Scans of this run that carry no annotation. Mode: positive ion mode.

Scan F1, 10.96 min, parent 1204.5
122.7 5 | 163.1 6 | 173.5 100
173.5 38 | 173.9 7 | 207.2 7
225.3 9 | 239.3 27 | 245.0 7
299.4 28 | 305.1 7 | 314.7 7
331.7 7 | 355.4 28 | 356.4 13
357.4 7 | 359.4 11 | 404.6 8
429.5 14 | 497.1 7 | 1098.8 8

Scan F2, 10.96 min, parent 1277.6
114.5 6 | 116.3 6 | 118.9 5
119.1 5 | 126.1 5 | 128.5 5
132.6 5 | 173.5 8 | 173.5 17
173.5 100 | 173.6 15 | 173.6 11
173.6 8 | 180.1 7 | 221.3 15
222.3 7 | 225.3 13 | 239.3 15
240.1 8 | 281.3 9 | 282.9 8
286.6 8 | 299.4 16 | 355.4 16
359.4 13 | 399.2 8 | 416.2 10
429.5 11 | 437.9 8 | 503.6 11
543.3 9 | 575.3 8 | 1230.1 9
1236.2 9

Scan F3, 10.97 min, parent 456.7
71.2 9 | 71.5 4 | 86.1 4
89.1 23 | 113.2 4 | 130.2 4
133.2 10 | 150.8 4 | 170.3 5
173.5 8 | 173.5 36 | 189.8 4
195.3 4 | 212.4 4 | 239.1 3
259.4 29 | 272.6 4 | 275.4 16
287.4 4 | 287.4 100 | 288.3 3
288.4 7 | 398.4 4 | 439.8 15
456.8 4

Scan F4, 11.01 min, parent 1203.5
112.0 5 | 115.2 5 | 116.5 4
117.4 4 | 122.5 4 | 129.9 6
133.7 5 | 148.5 6 | 158.8 5
167.2 8 | 173.5 18 | 173.5 100
200.3 6 | 204.7 7 | 221.2 7
225.3 8 | 227.7 5 | 239.3 26
274.4 7 | 299.4 30 | 300.4 7
329.1 7 | 355.4 30 | 356.4 7
359.4 10 | 360.4 9 | 382.5 7
429.5 15 | 504.6 6 | 1184.4 7

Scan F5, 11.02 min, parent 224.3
57.0 9 | 58.1 8 | 60.1 4
73.0 6 | 79.1 10 | 91.0 4
91.1 5 | 93.2 33 | 98.1 10
114.1 100 | 115.1 2 | 119.2 3
121.2 12 | 132.1 13 | 138.1 4
139.1 2 | 142.1 55 | 155.1 15
156.1 4 | 157.1 2 | 160.1 21
165.2 21 | 173.5 2 | 178.1 3
183.1 2 | 183.2 14 | 201.2 4
224.4 54

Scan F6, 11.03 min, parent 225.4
55.1 4 | 61.1 8 | 79.1 3
83.2 7 | 93.2 10 | 94.2 13
99.1 4 | 100.1 3 | 100.2 17
114.1 17 | 115.1 4 | 117.1 38
118.1 78 | 122.2 5 | 132.1 4
140.1 43 | 141.1 100 | 142.1 3
143.3 7 | 144.1 8 | 155.1 10
156.1 4 | 157.1 3 | 160.1 6
162.1 35 | 165.2 5 | 166.2 8
173.5 7 | 180.2 6 | 181.2 5
182.2 5 | 183.2 6 | 184.2 3
185.2 46 | 225.4 25 | 225.4 59

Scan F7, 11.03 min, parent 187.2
55.1 19 | 63.2 5 | 70.4 4
79.4 4 | 83.2 27 | 88.1 100
98.3 4 | 108.1 5 | 119.1 5
120.1 11 | 123.1 4 | 125.5 4
143.1 6 | 146.1 7 | 146.2 12
173.5 10 | 187.3 56

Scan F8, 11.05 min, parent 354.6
70.1 3 | 96.1 11 | 103.2 6
107.2 5 | 110.2 9 | 121.1 11
135.3 7 | 137.9 3 | 138.2 16
139.2 8 | 153.2 6 | 153.3 9
170.2 100 | 171.3 7 | 173.5 21
173.5 49 | 184.3 7 | 185.3 21
202.3 33 | 296.2 3 | 309.1 3
309.2 11 | 330.2 4 | 354.6 20

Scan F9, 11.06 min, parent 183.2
51.3 3 | 53.6 2 | 57.0 8
60.0 26 | 73.0 7 | 74.0 3
82.6 3 | 90.9 3 | 91.0 4
92.0 3 | 95.2 4 | 101.1 3
101.2 4 | 104.0 3 | 104.1 3
105.6 3 | 111.2 3 | 114.1 47
116.7 3 | 118.1 3 | 119.1 63
123.1 3 | 132.1 20 | 137.5 3
138.2 3 | 140.1 5 | 140.3 3
142.1 4 | 142.1 100 | 153.5 3
155.1 28 | 160.1 5 | 173.5 8
183.2 7 | 183.2 5 | 183.4 8

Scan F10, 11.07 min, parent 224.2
57.0 9 | 58.1 8 | 60.1 5
73.0 5 | 79.1 12 | 91.0 3
91.1 6 | 93.2 33 | 98.1 10
114.1 100 | 115.1 2 | 119.2 3
121.2 15 | 132.1 15 | 138.1 3
142.1 54 | 155.1 14 | 156.1 5
157.1 2 | 160.1 20 | 165.2 21
178.1 3 | 183.2 16 | 201.2 4
224.4 64

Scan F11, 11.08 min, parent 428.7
71.1 2 | 73.7 3 | 101.2 3
128.7 2 | 137.0 3 | 148.6 2
173.5 10 | 173.5 7 | 202.7 3
227.3 12 | 259.4 100 | 260.4 13
271.4 3 | 287.5 3 | 306.8 3

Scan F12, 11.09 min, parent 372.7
75.1 10 | 88.7 4 | 93.1 9
100.0 5 | 116.2 18 | 127.9 4
168.2 6 | 173.5 100 | 186.3 9
187.3 7 | 239.8 5 | 269.5 11
302.9 5 | 341.6 13 | 372.7 83

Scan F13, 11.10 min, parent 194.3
56.0 3 | 58.1 19 | 65.4 3
71.0 4 | 72.0 3 | 74.2 3
95.2 3 | 107.2 10 | 109.0 3
112.1 14 | 112.1 7 | 115.8 3
130.1 4 | 135.2 100 | 149.2 5
153.1 4 | 161.0 3 | 173.5 7
194.3 93

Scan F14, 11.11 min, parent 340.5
67.1 3 | 69.1 13 | 71.2 5
80.1 3 | 81.2 31 | 85.2 3
95.2 15 | 108.1 2 | 108.2 49
137.3 14 | 154.2 11 | 155.3 8
168.2 24 | 172.3 3 | 173.5 4
186.3 100 | 187.3 6 | 340.5 17
340.7 7

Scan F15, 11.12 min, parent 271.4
58.1 3 | 147.2 2 | 173.5 2
182.3 2 | 197.3 4 | 201.3 7
201.3 3 | 207.3 2 | 210.3 4
225.4 25 | 229.3 11 | 230.5 9
243.4 3 | 253.4 39 | 256.4 4
271.4 100

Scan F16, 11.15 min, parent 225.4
55.1 5 | 57.1 7 | 58.1 16
61.1 7 | 69.1 9 | 83.2 9
87.1 3 | 93.2 7 | 99.1 3
100.1 3 | 100.2 5 | 100.2 16
114.1 10 | 114.2 10 | 117.1 25
118.1 72 | 128.2 11 | 132.1 3
135.3 7 | 140.1 46 | 141.1 100
144.1 8 | 155.1 8 | 156.1 4
162.1 32 | 173.5 6 | 173.5 5
180.2 6 | 181.2 4 | 182.2 7
183.2 6 | 184.2 2 | 184.4 48
185.2 44 | 225.4 12 | 225.4 47

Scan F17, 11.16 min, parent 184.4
55.1 7 | 57.1 14 | 58.1 60
61.0 2 | 65.9 1 | 67.0 1
69.1 35 | 71.2 13 | 81.0 1
81.2 6 | 82.0 1 | 83.2 5
85.1 1 | 93.2 5 | 95.2 6
97.2 7 | 100.2 20 | 107.2 6
114.2 26 | 117.1 4 | 118.1 4
119.1 5 | 128.2 33 | 135.3 13
137.1 1 | 140.1 5 | 141.1 5
142.1 17 | 143.1 3 | 143.1 6
144.1 1 | 153.3 13 | 154.0 1
161.0 1 | 184.4 100

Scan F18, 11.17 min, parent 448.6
135.2 3 | 137.2 69 | 146.8 3
169.2 2 | 173.5 3 | 192.2 3
193.2 14 | 207.2 10 | 208.2 5
208.2 2 | 209.2 3 | 210.2 10
224.2 3 | 224.2 3 | 225.2 4
233.2 3 | 235.2 3 | 236.2 6
236.2 2 | 237.2 42 | 238.2 3
252.2 7 | 278.3 4 | 343.5 7
347.5 2 | 348.5 9 | 361.5 10
362.5 37 | 364.5 7 | 365.5 7
379.5 11 | 380.5 21 | 407.5 32
408.6 100 | 425.6 7 | 448.6 4

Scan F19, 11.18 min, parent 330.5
69.2 2 | 70.1 2 | 81.2 2
88.2 3 | 89.6 2 | 93.6 2
106.2 4 | 112.6 2 | 145.2 2
146.8 2 | 146.8 3 | 146.9 3
173.5 3 | 175.8 2 | 205.1 3
212.5 2 | 235.1 2 | 264.0 2
264.7 2 | 267.1 2 | 276.1 2
277.5 2 | 291.2 2 | 312.6 4
330.5 100 | 330.6 4 | 330.7 68

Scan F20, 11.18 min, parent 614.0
89.1 7 | 104.1 4 | 117.1 5
137.2 89 | 138.2 8 | 152.2 36
166.9 4 | 173.5 45 | 183.4 7
241.3 6 | 244.0 4 | 259.4 30
260.4 7 | 271.4 72 | 272.4 9
273.4 100 | 274.4 27 | 306.5 36
307.5 12 | 308.5 7 | 415.7 9
427.7 9 | 442.7 11 | 443.7 10
447.8 5 | 527.9 5 | 614.0 8

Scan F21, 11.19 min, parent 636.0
79.4 2 | 79.6 2 | 111.7 2
119.6 2 | 137.2 2 | 146.8 2
146.8 3 | 146.9 2 | 160.7 2
173.5 3 | 216.7 2 | 246.6 2
262.5 2 | 267.9 2 | 270.7 2
328.5 23 | 329.5 18 | 330.0 2
330.5 7 | 363.4 2 | 387.8 2
439.1 2 | 464.7 7 | 489.3 2
541.3 2 | 636.0 100

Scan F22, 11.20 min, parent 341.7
75.0 6 | 75.4 5 | 99.6 6
119.2 7 | 138.8 6 | 173.5 100
173.5 34 | 182.1 5 | 204.2 5
217.3 6 | 231.4 6 | 236.2 6
296.6 80 | 297.6 11 | 301.4 32
337.1 7 | 341.6 15 | 341.7 57

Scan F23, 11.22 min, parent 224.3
57.0 8 | 58.1 9 | 60.1 6
73.0 10 | 79.1 11 | 91.0 4
91.1 7 | 93.2 33 | 95.1 4
98.1 3 | 114.1 100 | 119.2 3
121.2 13 | 132.1 38 | 139.1 3
142.1 30 | 155.1 71 | 156.1 8
156.1 2 | 160.1 39 | 165.2 24
178.1 4 | 179.2 8 | 183.2 64
196.2 2 | 201.2 11 | 224.4 62

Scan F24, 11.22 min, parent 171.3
50.2 4 | 54.2 5 | 55.1 26
70.1 14 | 72.1 87 | 76.8 4
83.2 22 | 84.6 5 | 87.0 4
89.2 60 | 101.2 5 | 102.3 5
103.2 4 | 124.3 5 | 126.1 5
130.2 7 | 130.3 22 | 171.3 100

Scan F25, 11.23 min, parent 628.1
89.1 2 | 133.2 2 | 137.2 100
138.2 29 | 173.5 9 | 184.4 5
185.4 3 | 196.4 2 | 308.5 4
309.5 8 | 310.5 2 | 320.5 12
321.5 12 | 415.7 3

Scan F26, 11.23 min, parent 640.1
134.8 5 | 137.2 100 | 138.2 29
173.5 21 | 184.4 5 | 269.1 5
297.7 4 | 320.5 14 | 321.5 11
380.4 5 | 473.7 5

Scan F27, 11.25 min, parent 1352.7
127.2 5 | 149.9 6 | 150.5 6
173.5 100 | 173.5 42 | 184.3 6
188.3 6 | 196.7 6 | 199.6 7
213.1 7 | 284.8 8 | 289.7 6
299.4 11 | 307.8 6 | 401.0 7
428.8 8 | 557.0 7 | 557.0 7
752.1 8 | 1084.4 8

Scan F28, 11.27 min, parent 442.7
70.1 4 | 73.4 4 | 74.3 5
90.9 4 | 99.9 5 | 110.2 4
112.0 5 | 130.4 4 | 149.2 18
173.5 25 | 176.9 5 | 213.3 6
254.0 5 | 273.4 100 | 274.4 7
372.7 5

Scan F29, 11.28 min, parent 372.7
62.0 3 | 75.1 13 | 77.8 4
93.1 23 | 100.2 4 | 104.5 3
115.9 4 | 116.2 7 | 120.2 5
151.4 4 | 173.5 6 | 173.5 5
173.6 3 | 277.2 4 | 372.7 100

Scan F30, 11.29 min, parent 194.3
58.1 23 | 58.5 3 | 62.6 3
66.5 3 | 67.2 3 | 69.5 3
71.0 8 | 71.0 6 | 74.0 3
84.6 4 | 89.0 3 | 96.6 3
107.2 16 | 109.6 3 | 112.1 14
112.1 9 | 118.4 3 | 130.1 5
135.2 94 | 146.9 5 | 149.2 8
167.1 3 | 167.9 3 | 170.7 3
173.5 6 | 176.2 3 | 194.3 100

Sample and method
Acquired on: Orbitrap ID-X
Method: Orbitrap ID-X, positive mode, MS2
Run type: pooled QC
Title: DOM Interlab-LCMS 2021 - lab13
Tags: DOM, Interlab study
